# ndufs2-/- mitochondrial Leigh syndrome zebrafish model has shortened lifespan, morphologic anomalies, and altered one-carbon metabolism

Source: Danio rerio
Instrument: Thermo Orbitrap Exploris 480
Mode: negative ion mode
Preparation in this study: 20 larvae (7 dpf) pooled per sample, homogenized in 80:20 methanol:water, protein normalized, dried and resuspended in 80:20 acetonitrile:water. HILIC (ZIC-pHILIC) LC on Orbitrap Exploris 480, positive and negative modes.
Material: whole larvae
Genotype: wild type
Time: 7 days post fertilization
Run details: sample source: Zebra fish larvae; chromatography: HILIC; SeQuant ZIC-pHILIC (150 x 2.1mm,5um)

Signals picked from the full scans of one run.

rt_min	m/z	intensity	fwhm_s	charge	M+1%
3.50	510.238	1.3e5	10	-	-
3.50	465.146	1.1e5	19	-	-
3.52	157.051	2.0e6	13	1	7
3.52	185.969	8.3e5	66	-	-
3.52	270.102	6.3e5	113	-	-
3.52	112.016	2.3e5	94	-	-
3.52	239.141	1.6e5	49	-	-
3.52	310.175	1.3e5	41	-	-
3.54	159.067	8.9e5	20	-	-
3.54	603.279	1.2e5	24	-	-
3.57	818.594	1.9e6	107	-	-
3.57	794.549	1.1e6	74	-	-
3.57	210.014	9.9e5	51	-	-
3.57	887.590	8.1e5	40	1	51
3.57	128.012	5.7e5	21	-	-
3.57	865.581	4.4e5	37	1	32
3.57	199.062	4.4e5	34	-	-
3.57	796.546	4.1e5	53	-	-
3.57	160.106	3.3e5	19	-	-
3.57	113.061	3.0e5	16	-	-
3.57	933.574	3.0e5	83	1	75
3.57	519.261	2.9e5	69	-	-
3.57	803.585	2.8e5	41	-	-
3.57	187.966	2.7e5	70	-	-
3.57	744.557	2.5e5	52	-	-
3.57	675.300	1.9e5	29	-	-
3.57	749.534	1.8e5	102	-	-
3.57	827.594	1.7e5	54	-	-
3.57	647.284	1.3e5	16	-	-
3.57	737.539	1.3e5	43	-	-
3.59	311.169	1.9e6	99	-	-
3.59	546.282	1.5e6	76	-	-
3.59	124.002	7.9e5	214	-	-
3.59	297.154	7.8e5	86	-	-
3.59	161.082	6.4e5	46	-	-
3.59	315.182	6.3e5	13	-	-
3.59	173.046	5.4e5	52	-	-
3.59	327.182	5.1e5	73	-	-
3.59	99.009	5.1e5	14	-	-
3.59	236.106	4.5e5	87	-	-
3.59	277.185	4.3e5	87	-	-
3.59	774.546	3.9e5	42	-	-
3.59	816.578	3.4e5	24	-	-
3.59	820.600	2.9e5	49	-	-
3.59	792.578	2.9e5	74	-	-
3.59	221.155	2.8e5	112	-	-
3.59	300.992	2.7e5	39	-	-
3.59	293.180	2.6e5	100	-	-
3.59	498.327	2.5e5	47	-	-
3.59	804.578	2.4e5	61	-	-
3.59	179.072	2.3e5	43	-	-
3.59	590.251	2.3e5	57	-	-
3.59	829.610	2.2e5	106	-	-
3.59	187.025	2.2e5	36	-	-
3.59	747.499	2.1e5	100	-	-
3.59	807.503	2.1e5	34	-	-
3.59	200.130	2.1e5	17	-	-
3.59	308.187	2.0e5	62	-	-
3.59	292.017	1.9e5	40	-	-
3.59	252.074	1.9e5	92	-	-
3.59	132.955	1.9e5	30	-	-
3.59	846.625	1.8e5	26	-	-
3.59	839.566	1.8e5	26	-	-
3.59	226.997	1.8e5	70	-	-
3.59	167.072	1.8e5	117	-	-
3.59	231.996	1.8e5	62	-	-
3.59	474.926	1.7e5	54	-	-
3.59	376.175	1.7e5	76	-	-
3.59	208.935	1.5e5	20	-	-
3.59	1151.708	1.4e5	20	-	-
3.59	226.777	1.3e5	29	-	-
3.59	572.300	1.3e5	26	-	-
3.59	566.367	1.3e5	17	-	-
3.59	115.004	1.3e5	43	-	-
3.59	786.531	1.1e5	21	-	-
3.61	279.010	2.1e6	34	1	9
3.61	165.020	1.3e6	96	-	-
3.61	229.156	1.1e6	17	1	12
3.61	193.087	1.1e6	24	-	-
3.61	131.072	8.2e5	44	-	-
3.61	339.200	7.7e5	103	-	-
3.61	294.984	7.4e5	31	-	-
3.61	171.067	7.1e5	80	-	-
3.61	311.072	4.7e5	53	-	-
3.61	155.072	4.3e5	33	-	-
3.61	430.010	4.3e5	26	-	-
3.61	339.098	3.5e5	37	-	-
3.61	232.925	3.3e5	56	-	-
3.61	238.076	2.4e5	90	-	-
3.61	295.123	2.0e5	13	-	-
3.61	185.028	1.9e5	37	-	-
3.61	267.144	1.8e5	40	-	-
3.61	716.525	1.8e5	37	-	-
3.61	154.088	1.8e5	110	-	-
3.61	445.984	1.7e5	24	-	-
3.61	212.988	1.7e5	72	-	-
3.61	493.245	1.6e5	47	-	-
3.61	215.020	1.2e5	10	-	-
3.61	97.066	1.2e5	24	-	-
3.64	185.082	1.1e6	16	-	-
3.64	129.056	1.1e6	69	-	-
3.64	330.204	1.1e6	21	1	16
3.64	309.172	6.5e5	114	-	-
3.64	494.872	3.7e5	109	-	-
3.64	217.004	1.8e5	33	-	-
3.64	115.077	1.7e5	31	-	-
3.64	582.259	1.6e5	56	-	-
3.64	283.085	1.6e5	21	-	-
3.64	316.966	1.6e5	46	-	-
3.64	192.067	1.6e5	73	-	-
3.64	198.955	1.5e5	59	-	-
3.64	232.980	1.5e5	27	-	-
3.64	87.045	1.4e5	27	-	-
3.64	961.606	1.1e5	17	-	-
3.66	122.033	1.2e6	30	-	-
3.66	129.007	6.4e5	70	-	-
3.66	126.031	4.2e5	107	-	-
3.66	314.209	3.4e5	19	-	-
3.66	121.032	2.2e5	13	-	-
3.66	868.564	2.0e5	104	-	-
3.66	272.030	1.6e5	16	-	-
3.66	535.198	1.3e5	13	-	-
3.69	114.937	6.6e5	36	-	-
3.69	137.036	3.2e5	31	-	-
3.69	266.071	2.8e5	31	-	-
3.69	201.943	2.6e5	71	-	-
3.69	138.988	1.9e5	42	-	-
3.69	213.150	1.7e5	211	-	-
3.71	99.009	5.6e5	9	-	-
3.71	286.178	4.1e5	21	-	-
3.71	125.025	2.4e5	37	-	-
3.71	528.833	2.0e5	79	-	-
3.71	364.188	1.7e5	20	-	-
3.71	849.579	1.6e5	13	-	-
3.71	215.033	1.6e5	46	-	-
3.71	187.134	1.4e5	17	-	-
3.71	278.071	1.4e5	40	-	-
3.73	819.597	1.1e6	66	-	-
3.73	308.118	4.1e5	56	-	-
3.73	305.216	2.8e5	89	-	-
3.73	334.178	2.1e5	33	-	-
3.73	325.130	1.7e5	44	-	-
3.73	790.562	1.7e5	40	-	-
3.73	840.578	1.6e5	49	-	-
3.73	472.929	1.6e5	41	-	-
3.73	510.885	1.5e5	82	-	-
3.73	893.613	1.4e5	34	-	-
3.73	301.197	1.4e5	44	-	-
3.73	458.895	1.3e5	66	-	-
3.73	233.097	1.2e5	10	-	-
3.73	223.020	1.2e5	17	-	-
3.76	248.081	1.9e6	100	2	30
3.76	293.177	1.5e6	124	-	-
3.76	246.008	1.0e6	17	-	-
3.76	208.986	7.6e5	126	-	-
3.76	247.113	4.4e5	17	-	-
3.76	158.083	4.1e5	51	-	-
3.76	223.002	4.0e5	30	-	-
3.76	182.989	3.9e5	129	-	-
3.76	458.914	3.4e5	59	-	-
3.76	229.039	3.0e5	24	-	-
3.76	348.160	3.0e5	41	-	-
3.76	237.125	2.9e5	113	-	-
3.76	799.563	2.7e5	39	1	45
3.76	164.987	2.6e5	36	-	-
3.76	169.051	2.1e5	74	-	-
3.76	776.564	1.9e5	109	-	-
3.76	768.534	1.7e5	46	-	-
3.76	544.846	1.7e5	79	-	-
3.76	563.260	1.7e5	16	-	-
3.76	459.328	1.5e5	27	-	-
3.76	336.170	1.5e5	44	-	-
3.76	103.040	1.2e5	31	-	-
3.76	540.851	1.2e5	20	-	-
3.76	793.581	1.1e5	66	-	-
3.78	119.976	6.6e5	24	-	-
3.78	116.973	3.6e5	84	-	-
3.78	92.928	3.5e5	60	-	-
3.78	332.166	3.0e5	17	-	-
3.78	138.020	2.6e5	139	-	-
3.78	94.925	2.1e5	93	-	-
3.78	447.193	2.1e5	37	-	-
3.78	119.947	1.8e5	47	-	-
3.78	99.957	1.3e5	34	-	-
3.78	118.993	1.2e5	37	-	-
3.78	223.925	1.1e5	10	-	-
3.81	210.983	2.4e5	40	-	-
3.81	132.947	1.1e5	39	-	-
3.83	215.050	2.4e5	67	-	-
3.83	203.033	2.2e5	37	-	-
3.83	318.150	1.8e5	39	-	-
3.83	330.168	1.5e5	52	-	-
3.85	562.256	4.8e5	67	-	-
3.85	594.381	1.4e5	9	-	-
3.85	192.034	1.4e5	26	-	-
3.85	164.036	1.4e5	40	-	-
3.85	254.962	1.3e5	31	-	-
3.88	518.251	1.2e5	29	-	-
3.88	157.015	1.1e5	57	-	-
3.90	316.188	4.2e5	27	-	-
